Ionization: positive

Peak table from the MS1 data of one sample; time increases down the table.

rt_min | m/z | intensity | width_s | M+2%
3.36 | 560.790 | 5.9e3 | 2 | -
3.36 | 690.616 | 4.8e3 | 2 | -
3.36 | 940.178 | 7.0e3 | 5 | -
3.36 | 594.298 | 5.9e3 | 3 | -
3.36 | 527.705 | 5.7e3 | 2 | -
3.36 | 703.264 | 5.1e3 | 2 | -
3.37 | 639.024 | 9.1e3 | 2 | -
3.37 | 594.547 | 9.1e3 | 3 | -
3.37 | 594.798 | 7.3e3 | 3 | -
3.37 | 675.664 | 6.2e3 | 2 | -
3.37 | 687.978 | 5.0e3 | 2 | -
3.37 | 692.815 | 4.7e3 | 2 | -
3.38 | 998.630 | 6.7e3 | 3 | -
3.38 | 942.400 | 5.8e3 | 3 | -
3.38 | 474.866 | 4.5e3 | 2 | -
3.38 | 697.673 | 6.6e3 | 2 | -
3.38 | 494.780 | 4.8e3 | 2 | -
3.39 | 236.999 | 5.3e3 | 5 | -
3.39 | 998.496 | 5.7e3 | 3 | -
3.39 | 810.420 | 4.8e3 | 2 | -
3.41 | 584.350 | 8.2e3 | 2 | -
3.41 | 699.010 | 6.1e3 | 2 | -
3.41 | 199.188 | 5.0e3 | 66 | -
3.41 | 712.003 | 5.0e3 | 3 | -
3.42 | 654.345 | 8.9e3 | 3 | -
3.42 | 654.147 | 8.7e3 | 2 | -
3.42 | 586.781 | 6.0e3 | 2 | -
3.42 | 933.059 | 5.9e3 | 2 | -
3.42 | 388.192 | 1.2e4 | 2 | -
3.42 | 545.287 | 6.4e3 | 2 | -
3.42 | 653.943 | 5.9e3 | 2 | -
3.42 | 545.456 | 5.2e3 | 3 | -
3.42 | 782.032 | 4.3e3 | 2 | -
3.43 | 203.063 | 1.5e4 | 3 | -
3.43 | 842.597 | 8.0e3 | 2 | -
3.44 | 707.947 | 1.2e4 | 3 | -
3.44 | 648.856 | 7.3e3 | 2 | -
3.44 | 873.941 | 6.6e3 | 2 | -
3.44 | 842.799 | 6.4e3 | 2 | -
3.44 | 425.582 | 5.7e3 | 2 | -
3.44 | 842.998 | 5.0e3 | 2 | -
3.44 | 707.954 | 1.5e4 | 2 | -
3.44 | 438.564 | 7.6e3 | 2 | -
3.44 | 659.848 | 6.3e3 | 2 | -
3.44 | 656.838 | 5.1e3 | 2 | -
3.44 | 842.405 | 4.7e3 | 2 | -
3.44 | 695.303 | 4.6e3 | 2 | -
3.44 | 720.935 | 4.6e3 | 1 | -
3.45 | 531.378 | 5.3e3 | 2 | -
3.45 | 638.679 | 7.4e3 | 2 | -
3.46 | 638.012 | 1.2e4 | 2 | -
3.46 | 526.522 | 4.6e3 | 2 | -
3.47 | 592.257 | 1.3e4 | 3 | -
3.47 | 736.028 | 4.2e3 | 3 | -
3.47 | 573.279 | 2.2e4 | 2 | -
3.47 | 592.249 | 1.5e4 | 2 | -
3.47 | 395.171 | 1.5e4 | 2 | -
3.47 | 584.269 | 8.1e3 | 3 | -
3.48 | 304.248 | 9.9e3 | 2 | -
3.48 | 126.993 | 5.2e3 | 10 | -
3.48 | 229.139 | 5.0e3 | 7 | -
3.48 | 713.120 | 4.7e3 | 2 | -
3.48 | 720.031 | 4.4e3 | 2 | -
3.49 | 712.867 | 5.1e3 | 2 | -
3.49 | 255.942 | 1.3e4 | 2 | -
3.50 | 331.209 | 9.9e3 | 4 | -
3.50 | 218.151 | 6.0e3 | 23 | -
3.51 | 98.984 | 5.0e3 | 2 | -
3.51 | 218.974 | 4.1e3 | 7 | -
3.52 | 316.052 | 1.8e4 | 1 | -
3.52 | 188.918 | 1.3e4 | 1 | -
3.52 | 318.873 | 1.1e4 | 2 | -
3.52 | 167.012 | 1.6e4 | 126 | -
3.52 | 255.943 | 1.5e4 | 41 | -
3.52 | 272.933 | 9.2e3 | 17 | -
3.52 | 430.332 | 4.9e3 | 2 | -
3.53 | 428.315 | 4.5e3 | 2 | -
3.54 | 309.216 | 6.7e3 | 2 | -
3.54 | 611.345 | 4.8e3 | 2 | -
3.54 | 168.024 | 4.3e3 | 108 | -
3.54 | 611.550 | 4.1e3 | 2 | -
3.54 | 171.148 | 1.6e4 | 2 | -
3.54 | 936.536 | 6.5e3 | 2 | -
3.55 | 712.045 | 7.1e3 | 2 | -
3.55 | 487.746 | 4.3e3 | 2 | -
3.56 | 689.878 | 1.7e4 | 2 | -
3.56 | 689.627 | 9.8e3 | 2 | -
3.56 | 920.157 | 6.8e3 | 2 | -
3.56 | 678.574 | 5.4e3 | 2 | -
3.56 | 919.894 | 4.3e3 | 2 | -
3.56 | 699.364 | 4.3e3 | 2 | -
3.56 | 678.776 | 4.2e3 | 3 | -
3.56 | 648.762 | 7.8e3 | 2 | -
3.56 | 237.002 | 5.9e3 | 2 | -
3.56 | 596.740 | 5.7e3 | 2 | -
3.56 | 675.621 | 4.6e3 | 2 | -
3.57 | 779.401 | 2.4e4 | 2 | -
3.57 | 740.395 | 1.5e4 | 5 | -
3.57 | 877.954 | 1.1e4 | 2 | -
3.57 | 740.147 | 1.0e4 | 4 | -
3.57 | 594.539 | 8.5e3 | 2 | -
3.57 | 594.288 | 7.4e3 | 2 | -
3.57 | 598.291 | 6.7e3 | 2 | -
3.57 | 792.054 | 5.2e3 | 2 | -
3.57 | 701.363 | 6.1e3 | 2 | -
3.57 | 596.486 | 4.1e3 | 2 | -
3.58 | 600.309 | 5.0e3 | 3 | -
3.59 | 257.975 | 4.4e3 | 52 | -
3.60 | 255.942 | 1.2e4 | 15 | -
3.60 | 126.992 | 5.3e3 | 5 | -
3.60 | 695.881 | 1.3e4 | 2 | -
3.60 | 476.905 | 9.0e3 | 2 | -
3.60 | 706.871 | 7.1e3 | 2 | -
3.60 | 714.851 | 6.7e3 | 2 | -
3.60 | 613.340 | 4.7e3 | 2 | -
3.61 | 236.164 | 6.2e3 | 3 | -
3.61 | 894.650 | 4.9e3 | 2 | -
3.61 | 584.565 | 4.3e3 | 2 | -
3.61 | 607.547 | 4.7e3 | 2 | -
3.62 | 430.705 | 1.1e4 | 2 | -
3.62 | 215.093 | 5.4e3 | 120 | -
3.62 | 295.047 | 5.4e3 | 3 | -
3.62 | 149.059 | 1.5e4 | 2 | -
3.62 | 525.255 | 5.7e3 | 3 | -
3.62 | 448.341 | 4.7e3 | 3 | -
3.63 | 861.427 | 1.3e4 | 2 | -
3.63 | 656.063 | 7.4e3 | 2 | -
3.63 | 656.315 | 7.0e3 | 2 | -
3.63 | 525.047 | 6.7e3 | 2 | -
3.63 | 312.151 | 5.8e3 | 3 | -
3.63 | 655.817 | 5.1e3 | 3 | -
3.64 | 745.888 | 2.2e4 | 2 | -
3.64 | 596.911 | 1.8e4 | 2 | -
3.64 | 597.113 | 1.7e4 | 2 | -
3.64 | 981.190 | 1.4e4 | 2 | -
3.64 | 745.639 | 1.2e4 | 3 | -
3.64 | 597.312 | 1.0e4 | 2 | -
3.64 | 786.424 | 8.9e3 | 2 | -
3.64 | 742.143 | 8.6e3 | 2 | -
3.64 | 741.889 | 7.9e3 | 2 | -
3.64 | 597.513 | 5.5e3 | 2 | -
3.64 | 755.380 | 4.7e3 | 2 | -
3.64 | 593.714 | 4.6e3 | 2 | -
3.64 | 741.640 | 4.4e3 | 2 | -
3.64 | 993.836 | 4.2e3 | 2 | -
3.64 | 981.852 | 2.0e4 | 2 | -
3.64 | 745.632 | 1.3e4 | 3 | -
3.64 | 982.190 | 1.2e4 | 2 | -
3.64 | 596.707 | 1.2e4 | 2 | -
3.64 | 982.520 | 5.1e3 | 2 | -
3.64 | 589.322 | 5.0e3 | 2 | -
3.64 | 755.627 | 4.7e3 | 2 | -
3.64 | 234.206 | 4.6e3 | 3 | -
3.65 | 779.231 | 4.3e3 | 3 | -
3.65 | 177.949 | 5.3e3 | 3 | -
3.66 | 255.945 | 1.3e4 | 4 | -
3.67 | 790.766 | 5.9e3 | 2 | -
3.68 | 184.002 | 1.4e4 | 253 | -
3.68 | 737.906 | 1.1e4 | 3 | -
3.68 | 764.412 | 5.4e3 | 2 | -
3.68 | 917.085 | 4.5e3 | 3 | -
3.68 | 917.286 | 4.3e3 | 3 | -
3.68 | 892.062 | 4.2e3 | 2 | -
3.68 | 884.480 | 2.8e4 | 2 | -
3.68 | 737.734 | 2.0e4 | 3 | -
3.68 | 885.082 | 2.0e4 | 2 | -
3.68 | 737.056 | 1.7e4 | 3 | -
3.68 | 884.278 | 1.1e4 | 2 | -
3.68 | 885.279 | 1.1e4 | 2 | -
3.68 | 743.729 | 8.8e3 | 2 | -
3.68 | 743.562 | 7.5e3 | 3 | -
3.68 | 892.273 | 6.0e3 | 2 | -
3.68 | 892.466 | 5.9e3 | 2 | -
3.68 | 917.102 | 5.2e3 | 3 | -
3.68 | 562.768 | 4.5e3 | 2 | -
3.68 | 916.895 | 4.1e3 | 2 | -
3.69 | 737.574 | 3.0e4 | 2 | -
3.69 | 736.698 | 8.8e3 | 2 | -
3.69 | 562.519 | 7.4e3 | 2 | -
3.69 | 749.352 | 6.8e3 | 2 | -
3.69 | 892.668 | 4.5e3 | 2 | -
3.71 | 272.933 | 9.2e3 | 10 | -
3.71 | 838.130 | 4.6e3 | 2 | -
3.72 | 814.841 | 8.5e3 | 2 | -
3.72 | 653.087 | 2.4e4 | 2 | -
3.72 | 643.602 | 1.8e4 | 2 | -
3.72 | 652.839 | 1.7e4 | 2 | -
3.72 | 522.678 | 9.2e3 | 2 | -
3.72 | 653.589 | 9.2e3 | 2 | -
3.72 | 814.638 | 8.9e3 | 2 | -
3.72 | 649.092 | 8.1e3 | 2 | -
3.72 | 815.040 | 7.5e3 | 3 | -
3.72 | 522.872 | 6.8e3 | 2 | -
3.72 | 864.786 | 6.1e3 | 2 | -
3.72 | 662.574 | 4.8e3 | 2 | -
3.73 | 814.831 | 1.1e4 | 3 | -
3.73 | 643.344 | 1.1e4 | 2 | -
3.73 | 870.437 | 9.7e3 | 2 | -
3.73 | 870.110 | 9.0e3 | 2 | -
3.73 | 644.103 | 6.5e3 | 2 | -
3.73 | 522.471 | 6.5e3 | 2 | -
3.73 | 648.843 | 6.0e3 | 2 | -
3.73 | 815.239 | 4.9e3 | 2 | -
3.73 | 126.991 | 5.5e3 | 11 | -
3.75 | 771.377 | 8.0e3 | 2 | -
3.75 | 771.870 | 7.6e3 | 2 | -
3.76 | 837.451 | 1.4e4 | 2 | -
3.76 | 837.858 | 7.8e3 | 2 | -
3.76 | 837.053 | 5.9e3 | 2 | -
3.76 | 342.136 | 5.3e3 | 2 | -
3.76 | 837.254 | 1.3e4 | 2 | -
3.76 | 837.651 | 1.2e4 | 2 | -
3.76 | 832.456 | 6.8e3 | 2 | -
3.77 | 761.918 | 2.2e4 | 3 | -
3.77 | 914.093 | 2.0e4 | 3 | -
3.77 | 761.748 | 1.7e4 | 2 | -
3.77 | 913.893 | 1.6e4 | 2 | -
3.77 | 762.247 | 1.4e4 | 2 | -
3.77 | 914.490 | 1.2e4 | 2 | -
3.77 | 761.586 | 9.0e3 | 22 | -
3.77 | 768.235 | 6.3e3 | 2 | -
3.77 | 913.698 | 5.9e3 | 2 | -
3.77 | 773.416 | 5.7e3 | 2 | -
3.77 | 773.164 | 5.4e3 | 2 | -
3.77 | 921.681 | 4.2e3 | 2 | -
3.78 | 914.291 | 1.6e4 | 2 | -
3.78 | 768.075 | 4.8e3 | 2 | -
3.78 | 929.486 | 1.1e4 | 2 | -
3.78 | 236.999 | 6.4e3 | 6 | -
3.78 | 706.858 | 6.4e3 | 1 | -
3.78 | 697.369 | 4.3e3 | 2 | -
3.79 | 385.147 | 2.0e4 | 2 | -
3.79 | 272.936 | 8.8e3 | 2 | -
3.80 | 232.930 | 7.2e3 | 3 | -
3.81 | 272.933 | 8.7e3 | 3 | -
3.82 | 204.173 | 5.0e3 | 2 | -
3.82 | 218.148 | 4.9e3 | 3 | -
3.82 | 844.054 | 6.3e3 | 2 | -
3.82 | 844.457 | 6.0e3 | 3 | -
3.82 | 844.653 | 4.5e3 | 2 | -
3.82 | 881.713 | 4.2e3 | 2 | -
3.83 | 871.971 | 3.0e4 | 2 | -
3.83 | 871.717 | 1.6e4 | 2 | -
3.83 | 414.335 | 7.3e3 | 3 | -
3.83 | 697.784 | 6.2e3 | 1 | -
3.83 | 705.368 | 6.1e3 | 2 | -
3.83 | 705.575 | 5.9e3 | 2 | -
3.83 | 698.182 | 4.8e3 | 2 | -
3.83 | 697.580 | 4.4e3 | 2 | -
3.83 | 705.771 | 4.3e3 | 2 | -
3.83 | 440.260 | 4.3e3 | 11 | -
3.83 | 676.797 | 6.3e3 | 2 | -
3.83 | 126.996 | 4.8e3 | 3 | -
3.84 | 886.468 | 9.6e3 | 2 | -
3.84 | 674.852 | 6.8e3 | 3 | -
3.84 | 674.602 | 4.9e3 | 2 | -
3.84 | 315.181 | 4.3e3 | 3 | -
3.84 | 239.966 | 8.7e3 | 95 | -
3.85 | 749.889 | 4.1e3 | 3 | -
3.86 | 648.677 | 5.5e3 | 3 | -
3.86 | 866.668 | 4.4e3 | 3 | -
3.86 | 866.863 | 4.4e3 | 2 | -
3.86 | 778.618 | 4.5e3 | 3 | -
3.87 | 648.850 | 7.1e3 | 3 | -
3.87 | 778.417 | 6.4e3 | 3 | -
3.87 | 778.214 | 5.6e3 | 2 | -
3.88 | 272.936 | 8.2e3 | 4 | -
3.88 | 126.989 | 4.8e3 | 2 | -
3.88 | 236.999 | 6.0e3 | 15 | -
3.88 | 805.431 | 4.3e3 | 3 | -
3.89 | 805.755 | 5.0e3 | 2 | -
3.89 | 852.790 | 8.5e3 | 2 | -
3.89 | 822.441 | 6.9e3 | 1 | -
3.89 | 649.836 | 4.1e3 | 2 | -
3.90 | 786.433 | 6.6e3 | 3 | -
3.90 | 399.769 | 5.3e3 | 26 | -
3.90 | 943.503 | 5.3e3 | 3 | -
3.90 | 822.605 | 4.4e3 | 2 | -
3.90 | 786.596 | 9.8e3 | 8 | -
3.90 | 786.251 | 4.7e3 | 3 | -
3.91 | 786.422 | 6.4e3 | 3 | -
3.91 | 943.704 | 5.2e3 | 3 | -
3.91 | 126.994 | 4.3e3 | 6 | -
3.93 | 679.691 | 2.1e4 | 3 | -
3.93 | 583.029 | 5.4e3 | 3 | -
3.94 | 679.861 | 2.2e4 | 3 | -
3.94 | 815.629 | 1.6e4 | 3 | -
3.94 | 815.829 | 1.3e4 | 2 | -
3.94 | 680.193 | 1.2e4 | 3 | -
3.94 | 815.427 | 1.2e4 | 3 | -
3.94 | 679.529 | 8.4e3 | 3 | -
3.94 | 816.034 | 7.8e3 | 3 | -
3.94 | 582.739 | 5.6e3 | 2 | -
3.94 | 815.223 | 5.0e3 | 3 | -
3.94 | 816.221 | 5.2e3 | 2 | -
3.96 | 288.218 | 4.7e3 | 2 | -
3.97 | 272.936 | 7.7e3 | 2 | -
3.97 | 760.583 | 1.5e4 | 27 | -
3.98 | 782.567 | 6.8e3 | 21 | -
3.99 | 787.599 | 4.6e3 | 9 | -
4.01 | 786.590 | 7.6e3 | 3 | -
4.01 | 316.053 | 1.8e4 | 2 | -
4.02 | 218.148 | 4.2e3 | 5 | -
4.03 | 464.335 | 4.8e3 | 2 | -
4.04 | 414.334 | 7.4e3 | 2 | -
4.05 | 786.601 | 6.7e3 | 3 | -
4.05 | 177.951 | 4.7e3 | 11 | -
4.07 | 479.208 | 5.6e3 | 2 | -
4.07 | 786.595 | 5.9e3 | 9 | -
4.08 | 846.943 | 7.6e3 | 3 | -
4.08 | 846.783 | 5.4e3 | 3 | -
4.08 | 255.942 | 8.8e3 | 2 | -
4.10 | 427.266 | 4.6e3 | 3 | -
4.11 | 788.609 | 5.3e3 | 12 | -
4.12 | 512.197 | 5.5e3 | 14 | -
4.13 | 296.119 | 8.1e3 | 3 | -
4.13 | 366.138 | 6.1e3 | 15 | -
4.14 | 299.110 | 7.5e3 | 3 | -
4.15 | 255.942 | 8.3e3 | 2 | -
4.16 | 782.569 | 4.5e3 | 6 | -
4.17 | 375.237 | 5.6e3 | 2 | -
4.18 | 368.239 | 4.7e3 | 2 | -
4.18 | 177.948 | 4.5e3 | 3 | -
4.20 | 213.146 | 6.6e3 | 2 | -
4.20 | 255.945 | 9.3e3 | 8 | -
4.20 | 357.137 | 4.8e3 | 4 | -
4.21 | 942.457 | 4.4e3 | 2 | -
4.21 | 237.002 | 5.9e3 | 7 | -
4.21 | 942.213 | 5.2e3 | 2 | -
4.21 | 487.150 | 4.7e3 | 2 | -
4.22 | 676.342 | 4.5e3 | 2 | -
4.23 | 266.170 | 7.2e3 | 2 | -
4.24 | 307.180 | 4.2e3 | 2 | -
4.25 | 236.999 | 5.1e3 | 2 | -
4.26 | 126.990 | 4.4e3 | 6 | -
4.27 | 479.141 | 2.9e4 | 3 | 107
4.27 | 290.074 | 9.8e3 | 4 | -
4.28 | 439.165 | 4.4e3 | 2 | -
4.28 | 202.215 | 8.8e3 | 2 | -
4.28 | 292.069 | 4.6e3 | 2 | -
4.29 | 126.994 | 4.7e3 | 4 | -
4.32 | 126.988 | 4.4e3 | 2 | -
4.33 | 236.999 | 6.2e3 | 8 | -
4.35 | 262.239 | 1.2e4 | 3 | -
4.35 | 199.184 | 1.1e4 | 3 | -
4.36 | 126.992 | 5.9e3 | 4 | -
4.37 | 218.151 | 6.3e3 | 15 | -
4.39 | 272.933 | 8.9e3 | 25 | -
4.39 | 245.135 | 4.3e3 | 3 | -
4.40 | 246.151 | 9.1e3 | 4 | -
4.41 | 216.098 | 6.0e3 | 3 | -
4.41 | 126.989 | 4.6e3 | 3 | -
4.42 | 237.002 | 5.7e3 | 4 | -
4.43 | 210.184 | 4.7e3 | 3 | -
4.44 | 255.942 | 1.2e4 | 17 | -
4.45 | 414.335 | 7.4e3 | 2 | -
4.45 | 218.151 | 5.3e3 | 2 | -
4.46 | 187.055 | 4.3e3 | 3 | -
4.47 | 126.994 | 5.1e3 | 5 | -
4.48 | 255.945 | 1.1e4 | 5 | -
4.50 | 218.151 | 5.1e3 | 1 | -
4.51 | 241.978 | 2.4e4 | 2 | -
4.51 | 318.875 | 1.5e4 | 2 | -
4.51 | 188.918 | 1.4e4 | 1 | -
4.51 | 273.953 | 7.7e3 | 57 | -
4.52 | 255.942 | 1.2e4 | 6 | -
4.52 | 90.526 | 4.4e3 | 6 | -
4.53 | 255.945 | 1.1e4 | 4 | -
4.53 | 181.121 | 4.6e3 | 3 | -
4.54 | 167.011 | 1.2e4 | 2 | -
4.54 | 272.936 | 8.6e3 | 9 | -
4.54 | 416.350 | 1.6e4 | 3 | -
4.56 | 557.218 | 1.1e4 | 2 | -
4.56 | 218.151 | 6.0e3 | 11 | -
4.58 | 236.999 | 6.2e3 | 14 | -
4.60 | 177.951 | 5.5e3 | 62 | -
4.62 | 367.135 | 7.4e3 | 3 | -
4.64 | 250.177 | 1.3e4 | 6 | -
4.64 | 261.107 | 4.3e3 | 3 | -
4.67 | 301.073 | 5.1e3 | 71 | -
4.69 | 272.933 | 9.2e3 | 15 | -
4.69 | 760.582 | 5.8e3 | 41 | -
4.70 | 271.188 | 1.3e4 | 3 | -
4.70 | 208.943 | 7.1e3 | 171 | -
4.71 | 416.350 | 5.4e3 | 3 | -
4.72 | 247.176 | 5.0e3 | 3 | -
4.73 | 126.991 | 5.7e3 | 16 | -
4.75 | 165.046 | 8.0e3 | 192 | -
4.76 | 156.041 | 1.0e4 | 262 | -
4.76 | 218.151 | 5.8e3 | 4 | -
4.76 | 147.035 | 5.9e3 | 148 | -
4.77 | 236.999 | 6.9e3 | 3 | -
4.77 | 123.040 | 1.5e4 | 263 | -
4.77 | 359.289 | 5.0e3 | 2 | -
4.79 | 218.148 | 5.8e3 | 3 | -
4.80 | 237.002 | 6.3e3 | 6 | -
4.80 | 333.110 | 4.3e3 | 2 | -
4.80 | 219.896 | 4.2e3 | 3 | -
4.83 | 255.945 | 1.2e4 | 8 | -
4.83 | 353.157 | 8.2e3 | 3 | -
